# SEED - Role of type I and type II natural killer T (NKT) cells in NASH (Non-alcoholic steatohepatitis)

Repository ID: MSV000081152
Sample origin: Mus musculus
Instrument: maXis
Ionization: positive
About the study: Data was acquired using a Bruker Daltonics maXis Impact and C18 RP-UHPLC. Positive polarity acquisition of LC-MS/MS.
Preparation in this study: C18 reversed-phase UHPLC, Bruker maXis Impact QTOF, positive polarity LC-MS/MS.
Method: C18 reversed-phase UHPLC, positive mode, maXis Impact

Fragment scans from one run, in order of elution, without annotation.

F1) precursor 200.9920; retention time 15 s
84.9602,130
98.9790,66
108.9616,153
116.9861,55
126.9731,274
127.9741,53
128.9722,80
134.9984,115
138.9692,102
144.9831,411
145.9826,72
153.0089,108
154.9686,74
162.9941,999
163.9953,96
164.9885,158
172.9799,61
190.9887,181

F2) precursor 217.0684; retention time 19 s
82.9980,119
84.0453,158
84.0809,280
101.0090,786
111.0053,224
113.0093,281
119.0191,787
123.0049,160
124.0234,100
129.0038,888
130.0047,114
131.0192,255
137.0288,176
142.0340,129
143.0204,288
147.0141,999
155.0200,154
161.0291,315

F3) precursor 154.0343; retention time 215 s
102.0488,53
118.0663,80
128.0494,558
129.0569,999
130.0633,188
132.0440,327
133.0495,57
134.9446,57
144.0454,58
146.0596,346
147.0637,57

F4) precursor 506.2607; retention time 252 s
86.0954,47
110.0712,80
116.0714,47
129.1011,43
137.0583,37
140.0737,55
145.1006,39
147.1233,34
156.0763,59
177.0533,40
227.1814,36
229.1352,35
338.0850,40
488.2827,37
503.2899,76
504.2751,87
504.3231,81
506.2621,999

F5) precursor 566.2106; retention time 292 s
409.2074,180
410.2079,57
427.2150,526
428.2193,173
445.2258,999
446.2283,289
447.2394,53
463.2395,139
464.2366,41
507.1774,64
525.1844,443
526.1891,141
527.1884,62
543.1945,619
544.2001,173
545.1970,50
561.1973,41
563.3505,62

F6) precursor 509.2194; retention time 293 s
123.0452,39
159.1192,34
184.0735,193
371.2589,38
409.2353,41
411.2513,999
412.2527,250
413.2610,59
429.2651,49
507.3126,50

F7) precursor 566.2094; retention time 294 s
409.2062,186
427.2146,532
428.2153,128
429.2231,44
445.2275,999
446.2304,305
463.2356,131
507.1786,59
508.1765,43
525.1835,305
526.1845,115
527.1910,48
543.1929,574
544.1985,133
545.1948,76
561.2018,57
563.3528,110
564.3336,60

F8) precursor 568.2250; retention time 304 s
355.2637,72
393.2110,117
394.2150,35
411.2208,361
412.2234,99
429.2316,377
430.2352,107
447.2421,384
448.2441,120
465.2514,106
491.1762,114
509.1896,218
510.1915,43
527.1992,999
528.2012,280
529.1993,87
545.2099,372
546.2122,91

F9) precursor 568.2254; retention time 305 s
355.2630,46
393.2092,118
411.2211,366
412.2233,115
429.2311,402
430.2355,106
447.2418,393
448.2440,117
465.2541,94
491.1777,107
492.1790,33
509.1874,218
510.1908,62
527.1989,999
528.2016,275
529.1987,84
545.2096,338
546.2131,98

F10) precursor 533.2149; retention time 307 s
142.9388,999
144.9347,41
355.2637,61
413.2672,106
414.2664,42
415.2378,97
417.2403,286
418.2416,83
429.2333,37
435.2495,158
447.2396,88
465.2529,120
483.2639,191
484.2673,54
530.3481,93
531.1984,39
531.3501,67
533.2182,214

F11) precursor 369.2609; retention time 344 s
107.0855,32
120.9784,29
145.0997,49
159.1152,29
161.1304,37
185.1319,49
199.1445,41
211.1497,31
239.1805,35
256.8835,35
336.2535,38
355.2646,107
367.2395,45
369.2602,999

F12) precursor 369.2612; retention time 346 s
93.0692,42
105.0703,82
183.1189,44
213.1598,61
239.1828,50
355.2611,102
367.2443,94
369.2616,999

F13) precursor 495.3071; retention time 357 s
133.0999,69
147.1179,72
176.1137,50
199.1490,52
209.1542,52
495.3051,999

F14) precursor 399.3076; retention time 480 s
337.2102,200
347.1671,56
373.1917,51
399.3070,999

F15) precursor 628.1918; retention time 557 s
73.0477,83
223.0632,640
224.0627,90
225.0418,214
267.0014,117
281.0485,120
285.0092,307
299.0627,328
300.0618,133
355.0692,999
356.0690,416
357.0670,150
359.0256,244
360.0268,93
371.1005,258
372.0996,101
373.0946,85
429.0880,136

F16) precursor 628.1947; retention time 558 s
73.0485,125
167.0555,75
223.0645,417
225.0438,228
266.9999,110
281.0506,125
285.0108,364
286.0062,104
299.0607,422
300.0637,96
341.0162,94
355.0702,999
356.0726,322
357.0683,219
359.0282,194
360.0351,100
371.0993,241
429.0868,124

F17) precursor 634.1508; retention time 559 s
158.9662,74
223.0641,128
224.0667,85
225.0519,109
285.0056,76
287.0133,87
299.0648,71
300.0603,76
301.0621,105
302.0617,65
356.0736,119
357.0638,130
358.0648,151
359.0607,84
362.0317,79
373.0937,106
631.3967,66
634.1499,999

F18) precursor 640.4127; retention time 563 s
87.0449,128
617.4064,59
617.8998,53
640.4097,999

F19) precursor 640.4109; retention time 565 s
87.0422,82
184.8895,55
617.4156,55
617.8975,49
640.4100,999

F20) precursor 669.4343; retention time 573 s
87.0443,113
646.4231,68
646.9230,33
669.4301,999

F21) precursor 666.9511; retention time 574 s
87.0447,999
284.8167,173
646.4252,308
646.9261,269

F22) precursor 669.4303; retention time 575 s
87.0447,104
646.4352,40
647.4259,34
669.4315,999

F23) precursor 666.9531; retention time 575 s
87.0453,999
591.3761,699
646.4365,654
646.9272,616

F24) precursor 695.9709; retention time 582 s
87.0454,999
583.7201,208

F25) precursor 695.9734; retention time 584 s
87.0445,999
203.1270,489
675.4531,469
675.9509,393

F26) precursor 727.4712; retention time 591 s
87.0458,159
203.1268,50
704.4742,38
704.9727,35
724.8179,47
725.1530,52
725.4714,45
725.8300,86
727.4738,999

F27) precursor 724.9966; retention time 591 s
87.0446,999
145.0863,165
203.1294,253
704.4701,156

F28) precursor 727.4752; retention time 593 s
87.0462,121
203.1278,25
704.4675,36
704.9724,41
724.8233,41
725.1501,49
725.4840,92
725.8352,87
727.4720,999

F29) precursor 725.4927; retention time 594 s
87.0449,999
158.9648,178
203.1257,376
417.2496,176
704.4630,187
704.9869,226
725.4883,287

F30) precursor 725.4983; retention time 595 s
87.0447,999
203.1303,283
417.2444,286
725.4951,952

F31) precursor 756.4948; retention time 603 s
87.0452,154
145.0858,27
200.1216,34
203.1278,31
756.4954,999

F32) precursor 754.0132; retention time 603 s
87.0442,999
200.1214,209
203.1253,417
261.1690,366
751.4933,286

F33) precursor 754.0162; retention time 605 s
87.0443,999
203.1299,517
226.9503,261
707.4583,243
733.4544,234
733.9948,246
751.4771,344

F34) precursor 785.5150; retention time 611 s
87.0451,171
145.0869,26
175.1307,27
203.1266,49
762.5148,21
763.5203,21
785.5156,999

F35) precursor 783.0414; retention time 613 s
87.0448,999
175.1325,191
203.1280,407
229.1438,293
261.1679,165
763.0222,156
779.5289,202

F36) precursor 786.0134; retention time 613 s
87.0456,188
203.1286,67
417.2452,31
762.5156,50
763.0197,37
782.8642,36
783.1788,32
786.0197,999

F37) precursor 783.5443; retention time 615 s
87.0435,999
175.1317,260
203.1315,405
261.1671,279
781.1877,712

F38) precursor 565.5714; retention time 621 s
90.9768,40
158.9662,115
226.9528,106
281.2961,278
282.2790,999
283.2844,168
299.3082,351
300.3102,49
309.3265,128
310.3124,906
311.3138,218
322.8683,36
327.3374,264
328.3448,36
562.3318,58
562.3957,40
563.3805,140

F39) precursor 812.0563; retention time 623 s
87.0447,999
117.0947,276
175.1320,177
200.1199,172
203.1282,210
261.1675,219
417.2470,141
792.0374,158

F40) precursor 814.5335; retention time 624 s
87.0452,242
145.0842,42
200.1198,27
203.1274,51
229.1425,31
233.1747,29
261.1660,29
417.2468,26
533.3275,36
591.3726,27
814.5371,999

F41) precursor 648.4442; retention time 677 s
87.0440,43
158.9629,72
226.9505,171
306.8984,64
389.2513,38
438.2864,42
467.3105,51
505.3350,46
563.3708,54
621.4250,50
646.9230,71
648.4426,999

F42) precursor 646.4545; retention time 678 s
90.9735,459
107.9672,741
117.0908,382
158.9606,459
216.9193,373
226.9521,999
306.8965,421
313.1962,483
331.2133,392
351.2342,378
389.2522,693
409.2686,363
447.2903,435
525.3535,378
563.3746,492
621.4146,464

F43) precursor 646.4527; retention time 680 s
87.0456,985
90.9777,992
107.9667,586
117.0916,779
158.9595,627
186.1276,744
216.9207,586
226.9511,985
240.9096,531
306.8927,606
308.8991,613
313.1978,785
380.2458,565
447.2889,710
467.3105,999
496.3381,820
563.3790,586
646.4506,964

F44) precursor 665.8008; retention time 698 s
90.9775,186
157.1041,61
158.9646,564
226.9502,999
227.9575,54
324.8997,62
362.9217,86
389.2517,97
409.2699,92
438.2869,70
467.3173,56
467.8055,66
496.2680,68
551.3231,92
563.3771,64
607.3915,65
621.4113,59
663.4324,110

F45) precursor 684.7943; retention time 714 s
87.0448,413
158.9627,617
162.9972,365
226.9523,999
243.9427,504
389.2478,324
409.7711,280
429.2735,603
438.2883,314
621.4331,303
679.4711,314
